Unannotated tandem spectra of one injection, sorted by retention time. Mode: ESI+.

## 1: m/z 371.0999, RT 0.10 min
108.009 (5)
125.939 (5)
149.045 (5)
266.999 (55)
281.050 (13)
285.010 (100)
299.061 (8)
307.168 (5)
336.137 (5)
355.070 (20)

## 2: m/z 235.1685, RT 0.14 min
84.976 (15)
123.071 (8)
135.045 (12)
150.019 (13)
151.064 (11)
153.094 (20)
179.021 (85)
188.997 (15)
191.030 (11)
217.013 (100)

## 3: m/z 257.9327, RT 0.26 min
56.912 (40)
103.132 (32)
143.059 (50)
170.085 (30)
187.217 (50)
198.138 (50)
214.997 (51)
216.030 (25)
239.986 (81)
241.006 (100)

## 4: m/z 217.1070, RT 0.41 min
81.014 (9)
119.075 (16)
129.109 (23)
133.104 (8)
135.104 (11)
155.007 (100)
173.014 (96)
174.153 (17)
199.032 (87)
199.818 (12)

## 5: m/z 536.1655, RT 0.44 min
147.066 (16)
149.045 (48)
221.084 (17)
223.066 (9)
281.051 (100)
299.061 (66)
326.964 (9)
341.018 (15)
344.975 (14)
415.038 (49)

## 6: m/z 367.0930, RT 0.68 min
164.903 (9)
173.214 (6)
283.178 (12)
291.920 (10)
305.003 (8)
307.231 (14)
309.067 (100)
313.268 (10)
340.231 (28)
349.224 (30)

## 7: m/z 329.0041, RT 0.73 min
175.058 (8)
176.956 (8)
187.108 (4)
250.958 (44)
252.178 (6)
253.007 (100)
255.181 (6)
284.955 (4)
311.221 (21)
312.346 (13)

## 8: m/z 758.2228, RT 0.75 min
239.127 (6)
267.083 (7)
281.067 (74)
355.162 (8)
359.084 (7)
414.953 (27)
429.120 (40)
496.203 (6)
503.201 (100)
672.227 (10)

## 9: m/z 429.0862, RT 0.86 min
209.010 (10)
316.734 (8)
319.070 (91)
341.120 (100)
342.157 (6)
359.155 (29)
384.421 (10)
385.079 (10)
411.198 (6)
412.275 (5)

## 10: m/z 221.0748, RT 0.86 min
93.072 (16)
135.064 (11)
145.897 (9)
149.090 (16)
165.082 (10)
168.184 (8)
193.119 (9)
203.125 (100)
204.197 (11)
217.970 (23)

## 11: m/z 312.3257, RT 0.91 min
104.998 (19)
181.192 (22)
200.952 (25)
206.259 (17)
254.314 (27)
269.163 (28)
270.012 (20)
270.965 (24)
294.296 (100)
295.260 (77)

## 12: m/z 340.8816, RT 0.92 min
165.098 (11)
208.902 (13)
221.138 (15)
229.261 (13)
244.976 (9)
280.919 (8)
282.930 (9)
295.354 (12)
323.109 (100)
324.311 (22)

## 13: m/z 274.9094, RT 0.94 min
161.086 (42)
181.199 (20)
189.210 (30)
219.218 (32)
230.981 (27)
231.830 (27)
233.244 (39)
239.191 (43)
248.180 (21)
257.139 (100)

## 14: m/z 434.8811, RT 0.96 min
211.060 (11)
321.104 (24)
322.850 (100)
324.940 (28)
337.240 (9)
359.306 (11)
390.796 (25)
393.099 (10)
416.786 (44)
429.381 (19)

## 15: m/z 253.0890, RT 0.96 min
151.031 (8)
175.135 (12)
176.979 (20)
195.140 (15)
197.057 (30)
207.204 (32)
211.121 (19)
217.258 (15)
235.109 (100)
235.867 (9)

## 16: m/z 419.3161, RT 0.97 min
127.105 (25)
238.137 (20)
255.104 (30)
275.215 (100)
293.224 (40)
329.047 (21)
335.062 (26)
361.040 (22)
375.083 (23)
400.768 (43)

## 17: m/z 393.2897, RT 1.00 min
165.021 (23)
278.213 (17)
281.175 (61)
319.302 (18)
333.217 (22)
334.109 (19)
348.356 (19)
366.990 (32)
375.216 (100)
376.257 (48)

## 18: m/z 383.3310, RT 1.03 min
122.987 (17)
202.819 (22)
247.251 (30)
284.940 (42)
299.865 (14)
322.990 (28)
338.910 (24)
342.096 (23)
365.080 (100)
366.042 (18)

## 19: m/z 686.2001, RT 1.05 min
207.256 (13)
355.128 (24)
357.061 (15)
429.191 (63)
431.204 (100)
584.546 (11)
588.958 (20)
661.127 (16)
667.885 (41)
668.901 (23)

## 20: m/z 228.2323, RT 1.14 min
88.111 (42)
116.127 (9)
128.990 (12)
164.856 (13)
169.167 (57)
175.141 (12)
193.183 (13)
209.145 (6)
210.167 (100)
211.200 (61)

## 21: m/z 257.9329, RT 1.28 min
130.046 (26)
200.018 (11)
212.252 (9)
216.068 (15)
216.848 (16)
221.178 (21)
240.111 (59)
241.098 (100)

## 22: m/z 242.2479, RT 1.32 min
125.130 (13)
183.191 (14)
184.111 (34)
198.837 (34)
200.954 (17)
206.213 (13)
207.075 (22)
208.168 (12)
224.136 (51)
225.076 (100)

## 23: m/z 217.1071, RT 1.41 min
111.035 (15)
130.082 (7)
155.122 (67)
156.945 (3)
158.076 (4)
161.137 (5)
173.168 (100)
175.118 (6)
199.182 (66)
200.158 (10)

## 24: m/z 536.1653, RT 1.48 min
147.065 (15)
149.045 (47)
221.084 (13)
223.064 (10)
281.051 (100)
299.061 (62)
341.017 (13)
344.977 (14)
359.029 (15)
415.036 (46)

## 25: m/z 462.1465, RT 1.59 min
155.985 (3)
315.316 (3)
352.101 (5)
376.710 (5)
381.201 (4)
401.338 (11)
427.363 (5)
430.985 (10)
444.438 (24)
445.195 (100)

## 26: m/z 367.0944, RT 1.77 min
241.142 (9)
253.284 (16)
261.256 (8)
309.059 (100)
321.224 (9)
323.038 (19)
331.275 (8)
340.192 (85)
349.270 (47)
350.346 (16)

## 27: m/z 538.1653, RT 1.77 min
281.224 (11)
283.143 (16)
452.711 (7)
453.994 (4)
478.367 (8)
505.133 (48)
517.743 (14)
520.372 (19)
521.192 (100)
527.409 (7)

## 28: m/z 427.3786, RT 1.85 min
129.028 (14)
185.022 (27)
203.148 (7)
269.159 (100)
287.250 (31)
315.284 (33)
328.955 (10)
409.080 (17)
410.004 (7)
427.375 (11)

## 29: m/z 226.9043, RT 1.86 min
95.011 (3)
128.952 (5)
145.096 (2)
167.160 (10)
168.865 (9)
184.107 (4)
191.221 (33)
192.103 (2)
209.141 (100)
210.113 (24)

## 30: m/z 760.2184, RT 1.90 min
355.135 (26)
429.194 (31)
430.245 (36)
431.146 (94)
503.276 (46)
505.233 (100)
514.428 (30)
698.635 (27)
716.091 (34)
742.887 (37)

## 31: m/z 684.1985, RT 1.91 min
355.053 (15)
429.093 (100)
445.126 (8)
599.058 (4)
620.973 (5)
640.837 (11)
651.278 (3)
657.782 (4)
667.190 (11)
671.329 (6)

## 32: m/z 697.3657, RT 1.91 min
323.348 (71)
339.933 (33)
511.623 (100)
555.039 (34)
611.750 (36)
633.965 (67)
653.112 (39)
654.614 (35)
679.077 (91)
680.501 (89)

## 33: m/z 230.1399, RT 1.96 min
128.105 (34)
134.984 (26)
140.035 (5)
158.087 (6)
170.060 (58)
188.083 (28)
212.215 (70)
213.160 (100)

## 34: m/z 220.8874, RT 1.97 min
89.051 (18)
149.141 (10)
151.126 (21)
153.079 (14)
161.178 (32)
163.182 (17)
185.155 (9)
203.200 (100)
204.259 (13)
205.175 (11)

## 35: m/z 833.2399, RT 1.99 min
266.998 (24)
281.013 (13)
355.202 (95)
356.171 (100)
429.038 (20)
430.161 (35)
503.107 (19)
775.449 (44)
807.069 (11)
816.505 (17)

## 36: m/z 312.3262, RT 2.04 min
136.927 (19)
193.026 (22)
234.003 (18)
240.847 (27)
249.186 (37)
254.190 (25)
269.006 (32)
276.115 (19)
294.282 (100)
295.244 (57)

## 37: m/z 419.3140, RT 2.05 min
127.079 (96)
149.027 (42)
274.947 (100)
276.927 (37)
293.149 (92)
322.920 (39)
334.889 (33)
363.298 (47)
374.688 (61)
401.047 (86)

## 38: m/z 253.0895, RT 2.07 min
128.994 (20)
164.985 (10)
176.978 (11)
195.087 (8)
207.155 (10)
210.986 (14)
218.222 (9)
225.206 (27)
235.141 (100)
239.057 (9)

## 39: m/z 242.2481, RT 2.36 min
99.862 (8)
182.185 (5)
183.148 (5)
198.107 (37)
199.121 (5)
200.229 (9)
207.249 (15)
224.061 (100)
225.030 (27)
226.142 (12)

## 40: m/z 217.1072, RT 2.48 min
111.078 (10)
114.153 (3)
128.998 (3)
149.177 (6)
154.989 (96)
156.101 (7)
157.143 (18)
173.024 (100)
199.086 (93)
200.114 (17)

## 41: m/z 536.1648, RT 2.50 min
147.065 (17)
149.045 (43)
221.084 (20)
281.051 (100)
299.061 (65)
326.966 (18)
341.016 (7)
344.973 (23)
415.036 (15)
505.032 (8)

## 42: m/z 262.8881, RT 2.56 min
98.038 (1)
121.101 (1)
140.853 (1)
142.938 (38)
164.920 (100)
179.032 (1)
221.760 (1)
236.749 (1)
245.224 (2)
262.888 (23)

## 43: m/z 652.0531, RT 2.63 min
346.119 (7)
369.059 (10)
448.997 (100)
490.686 (9)
542.895 (7)
554.185 (5)
594.285 (6)
603.596 (6)
634.327 (5)
635.495 (21)

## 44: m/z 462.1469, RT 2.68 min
337.262 (8)
364.271 (8)
388.188 (5)
412.253 (5)
427.289 (11)
430.421 (6)
444.506 (42)
445.164 (100)
453.678 (17)
454.301 (10)

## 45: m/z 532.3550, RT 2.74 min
319.109 (14)
375.172 (100)
376.176 (2)
431.235 (27)
487.297 (4)

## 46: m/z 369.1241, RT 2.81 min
116.071 (9)
160.043 (29)
161.046 (18)
162.038 (100)
176.071 (7)
217.064 (8)
218.068 (8)
219.059 (42)
222.038 (15)
337.103 (26)

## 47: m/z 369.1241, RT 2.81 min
115.929 (3)
159.946 (21)
160.968 (19)
161.963 (100)
208.033 (16)
209.041 (4)
210.138 (4)
234.015 (4)
337.112 (21)
351.173 (4)

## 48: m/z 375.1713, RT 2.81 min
263.047 (100)
319.109 (91)
375.172 (23)

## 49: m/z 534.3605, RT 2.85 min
320.112 (4)
375.173 (13)
376.175 (67)
377.178 (90)
431.238 (3)
432.238 (42)
433.240 (100)
488.300 (6)
489.303 (44)
534.363 (10)

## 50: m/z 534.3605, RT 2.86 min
431.256 (2)
432.277 (12)
433.256 (18)
487.505 (3)
488.387 (33)
489.329 (100)

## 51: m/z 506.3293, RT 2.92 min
160.042 (3)
312.799 (2)
320.108 (4)
375.172 (12)
376.175 (65)
377.178 (100)
431.230 (3)
432.237 (22)
433.241 (97)
489.303 (33)

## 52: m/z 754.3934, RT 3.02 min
268.044 (100)
655.594 (5)
691.523 (5)
708.610 (3)
709.645 (11)
719.510 (6)
736.770 (8)
737.553 (47)
742.864 (3)
746.285 (4)

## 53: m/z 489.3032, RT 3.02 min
263.046 (2)
264.049 (8)
265.053 (4)
319.109 (13)
320.113 (43)
321.115 (44)
375.171 (10)
376.175 (65)
377.178 (100)
433.242 (4)

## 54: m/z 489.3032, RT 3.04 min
375.274 (1)
376.197 (7)
377.181 (10)
431.374 (3)
432.326 (32)
433.273 (100)
444.358 (2)
471.305 (3)
480.713 (2)

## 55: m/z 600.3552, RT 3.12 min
370.287 (5)
418.164 (10)
537.434 (5)
543.281 (11)
544.232 (100)
545.306 (8)
565.361 (6)
582.478 (13)
583.396 (13)
591.531 (6)

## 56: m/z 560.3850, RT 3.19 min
431.320 (11)
479.374 (13)
487.386 (15)
497.370 (36)
500.364 (10)
515.280 (44)
525.265 (24)
542.363 (47)
543.329 (100)
551.807 (16)

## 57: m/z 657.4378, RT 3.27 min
186.996 (5)
187.982 (3)
246.924 (7)
247.092 (23)
328.929 (4)
489.220 (2)
493.113 (100)
494.116 (13)
545.194 (4)
601.260 (4)

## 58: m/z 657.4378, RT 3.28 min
411.244 (3)
493.136 (31)
494.170 (5)
575.107 (100)
576.240 (15)
581.246 (5)
597.074 (4)
598.971 (3)
600.404 (4)
601.429 (19)

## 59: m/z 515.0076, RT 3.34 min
325.194 (7)
351.084 (7)
367.369 (12)
383.222 (20)
427.406 (6)
432.976 (100)
441.383 (19)
455.408 (37)
457.041 (8)
471.149 (10)

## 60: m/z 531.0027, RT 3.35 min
299.074 (23)
331.190 (30)
443.322 (23)
449.108 (31)
469.307 (21)
471.475 (31)
472.947 (100)
487.108 (80)
501.354 (20)
519.108 (23)

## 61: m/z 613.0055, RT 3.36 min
355.256 (7)
356.123 (17)
357.116 (16)
475.011 (11)
499.486 (9)
531.295 (100)
537.378 (8)
553.404 (9)
594.452 (7)
604.805 (11)

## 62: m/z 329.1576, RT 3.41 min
98.984 (28)
123.042 (15)
137.057 (19)
176.066 (16)
181.083 (30)
183.063 (16)
195.099 (15)
197.078 (18)
255.120 (61)
329.157 (100)

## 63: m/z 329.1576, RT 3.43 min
123.015 (17)
136.985 (26)
181.123 (22)
183.062 (16)
195.092 (36)
197.115 (30)
250.951 (34)
253.012 (68)
255.151 (100)
284.284 (28)

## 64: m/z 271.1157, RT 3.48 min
95.899 (20)
116.881 (21)
128.954 (88)
156.135 (20)
186.911 (48)
209.997 (18)
213.024 (25)
231.215 (20)
259.775 (19)
271.115 (100)

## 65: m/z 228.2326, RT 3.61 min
88.118 (27)
102.129 (28)
114.079 (23)
116.008 (23)
159.156 (28)
165.215 (22)
192.173 (41)
193.226 (78)
210.132 (100)
211.119 (74)

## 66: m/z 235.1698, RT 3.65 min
109.085 (8)
161.056 (9)
163.143 (10)
175.208 (18)
177.128 (9)
179.113 (53)
179.874 (10)
207.204 (18)
217.120 (100)
218.159 (19)

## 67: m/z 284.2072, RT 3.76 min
88.984 (5)
90.123 (4)
133.009 (8)
134.012 (7)
177.064 (6)
178.064 (10)
196.156 (2)
239.110 (100)
266.159 (7)
267.151 (13)

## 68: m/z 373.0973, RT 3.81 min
173.077 (27)
202.192 (11)
213.973 (24)
215.057 (20)
295.132 (16)
296.168 (100)
328.221 (21)
355.331 (15)
356.227 (34)
357.111 (63)

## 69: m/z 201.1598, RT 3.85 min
74.001 (100)
102.024 (13)
122.993 (12)
138.044 (62)
156.057 (50)
168.046 (26)
171.092 (38)
173.139 (12)
183.042 (25)
184.067 (17)

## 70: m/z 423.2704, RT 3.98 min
175.997 (14)
210.046 (14)
223.221 (20)
281.191 (12)
335.183 (22)
347.246 (25)
363.116 (15)
365.310 (62)
405.238 (100)
406.163 (28)

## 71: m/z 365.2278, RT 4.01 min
92.859 (11)
103.972 (10)
125.976 (10)
128.951 (10)
141.862 (11)
174.149 (100)
204.036 (10)
232.191 (16)
271.312 (10)
321.298 (11)

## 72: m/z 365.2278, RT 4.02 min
174.212 (100)
247.208 (14)
252.209 (10)
281.243 (13)
302.248 (29)
307.236 (20)
321.313 (13)
347.263 (64)
348.277 (37)
357.089 (15)

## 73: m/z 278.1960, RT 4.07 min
123.057 (7)
129.169 (6)
181.203 (14)
192.136 (7)
215.114 (100)
221.113 (14)
234.138 (7)
243.256 (11)
260.229 (27)
261.235 (40)

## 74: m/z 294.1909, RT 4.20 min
123.078 (14)
170.170 (15)
181.183 (14)
231.117 (35)
236.092 (19)
237.133 (16)
249.196 (11)
259.186 (23)
276.199 (73)
277.220 (100)

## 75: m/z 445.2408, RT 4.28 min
181.018 (33)
195.019 (76)
239.108 (18)
253.100 (66)
311.240 (36)
313.117 (81)
371.230 (100)
385.332 (41)
427.287 (16)
429.110 (69)

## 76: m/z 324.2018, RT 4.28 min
107.102 (38)
179.004 (38)
181.085 (43)
219.172 (42)
267.119 (100)
267.148 (46)
271.137 (36)
282.963 (37)
306.254 (98)
307.152 (86)

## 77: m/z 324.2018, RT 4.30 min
193.059 (22)
237.069 (16)
251.114 (17)
265.121 (11)
267.141 (19)
290.225 (20)
306.177 (100)
307.173 (68)
308.213 (21)
324.198 (32)

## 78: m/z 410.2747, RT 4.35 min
97.096 (33)
99.117 (28)
123.033 (41)
141.134 (34)
295.145 (41)
329.240 (83)
347.339 (100)
365.366 (26)
392.315 (100)
393.307 (34)

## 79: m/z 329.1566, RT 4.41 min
122.969 (12)
136.995 (23)
181.071 (22)
183.046 (20)
195.093 (17)
197.060 (63)
252.959 (11)
255.143 (100)
269.194 (16)
311.231 (10)

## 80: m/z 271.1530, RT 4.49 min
113.083 (34)
139.014 (67)
155.064 (17)
171.048 (28)
183.153 (24)
197.068 (100)
199.210 (19)
211.222 (15)
253.192 (48)
254.145 (14)

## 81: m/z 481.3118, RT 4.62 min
157.015 (18)
215.156 (8)
369.215 (31)
387.153 (25)
405.170 (100)
421.290 (7)
423.294 (36)
437.369 (9)
463.283 (29)
464.357 (8)

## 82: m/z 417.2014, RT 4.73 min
268.272 (15)
329.185 (15)
332.304 (32)
336.194 (17)
357.266 (21)
359.297 (18)
372.179 (31)
399.391 (100)
400.370 (16)
408.751 (22)

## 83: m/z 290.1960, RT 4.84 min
128.953 (10)
131.085 (5)
145.101 (4)
149.096 (6)
161.096 (9)
175.113 (7)
245.189 (12)
255.174 (16)
272.199 (5)
273.185 (100)

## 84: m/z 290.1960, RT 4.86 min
170.103 (5)
171.187 (7)
185.125 (6)
227.211 (10)
237.243 (6)
245.265 (10)
255.204 (17)
272.210 (23)
273.199 (100)
274.253 (4)

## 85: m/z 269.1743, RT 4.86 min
109.101 (55)
123.117 (47)
128.953 (33)
163.148 (36)
165.164 (73)
195.099 (30)
205.159 (27)
209.153 (100)
233.153 (33)
251.163 (34)

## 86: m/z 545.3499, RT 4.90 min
311.211 (31)
425.424 (54)
459.331 (34)
460.293 (36)
471.146 (60)
485.471 (73)
500.507 (31)
527.250 (100)
528.413 (64)
537.377 (32)

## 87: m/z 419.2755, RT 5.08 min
127.099 (38)
275.107 (94)
293.260 (30)
320.243 (30)
334.252 (35)
360.267 (25)
361.240 (20)
374.300 (100)
401.260 (91)
402.237 (73)

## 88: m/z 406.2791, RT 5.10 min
123.084 (16)
207.093 (11)
225.116 (22)
304.150 (92)
309.196 (24)
325.260 (86)
343.113 (100)
361.199 (38)
388.250 (44)
389.277 (18)

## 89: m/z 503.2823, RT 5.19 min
195.036 (47)
239.097 (19)
253.131 (76)
311.203 (62)
313.235 (12)
369.332 (47)
371.327 (49)
429.298 (100)
443.354 (76)
485.505 (15)

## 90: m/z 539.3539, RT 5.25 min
123.054 (15)
181.160 (18)
215.023 (72)
427.429 (14)
429.393 (10)
445.280 (60)
463.265 (100)
481.375 (52)
521.456 (17)
522.264 (33)

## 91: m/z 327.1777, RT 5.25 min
98.984 (27)
123.042 (5)
174.992 (11)
195.100 (15)
217.121 (7)
235.131 (5)
239.126 (6)
253.141 (41)
267.157 (6)
327.178 (100)

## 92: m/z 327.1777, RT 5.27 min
122.985 (20)
195.089 (75)
217.152 (31)
235.067 (29)
239.145 (17)
250.930 (92)
253.111 (100)
267.098 (42)
309.257 (54)
310.256 (16)

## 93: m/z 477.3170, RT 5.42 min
229.093 (24)
357.373 (17)
365.377 (25)
383.164 (36)
401.436 (28)
419.388 (96)
433.275 (20)
459.547 (100)
460.288 (70)
468.143 (17)

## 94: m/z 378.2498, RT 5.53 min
121.002 (2)
222.281 (2)
277.155 (8)
286.156 (3)
292.202 (37)
332.233 (7)
340.294 (2)
360.228 (100)

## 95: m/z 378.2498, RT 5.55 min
99.048 (4)
292.204 (100)
315.353 (2)
316.341 (3)
318.305 (3)
332.226 (2)
333.212 (5)
334.257 (3)
360.302 (80)
361.227 (12)

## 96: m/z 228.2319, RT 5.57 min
95.104 (3)
129.062 (4)
130.076 (3)
151.081 (4)
175.093 (30)
182.036 (2)
192.140 (3)
193.093 (57)
210.143 (17)
211.180 (100)

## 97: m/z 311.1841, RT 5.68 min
123.121 (9)
167.147 (12)
223.270 (17)
237.140 (11)
251.139 (15)
253.106 (20)
255.243 (10)
279.234 (12)
293.239 (100)
294.285 (22)

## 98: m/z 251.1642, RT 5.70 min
113.059 (11)
123.080 (44)
129.054 (15)
147.117 (13)
149.059 (15)
187.148 (17)
191.143 (15)
233.117 (9)
233.153 (15)
251.162 (100)

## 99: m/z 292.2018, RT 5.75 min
170.052 (26)
194.128 (5)
208.202 (4)
209.095 (89)
210.138 (8)
218.145 (5)
239.219 (8)
257.240 (44)
274.185 (90)
275.180 (100)

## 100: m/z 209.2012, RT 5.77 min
123.053 (55)
135.131 (7)
149.003 (46)
151.022 (10)
163.162 (8)
165.107 (5)
173.175 (4)
181.158 (6)
191.087 (100)
192.066 (7)

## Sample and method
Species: Homo sapiens
Acquired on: LTQ Orbitrap Velos
This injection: time: 18 hours; treatment: MERS-CoV delta35 mutant infection; material: Calu-3 2B4 cells; method: lipidomics, positive mode
Dataset: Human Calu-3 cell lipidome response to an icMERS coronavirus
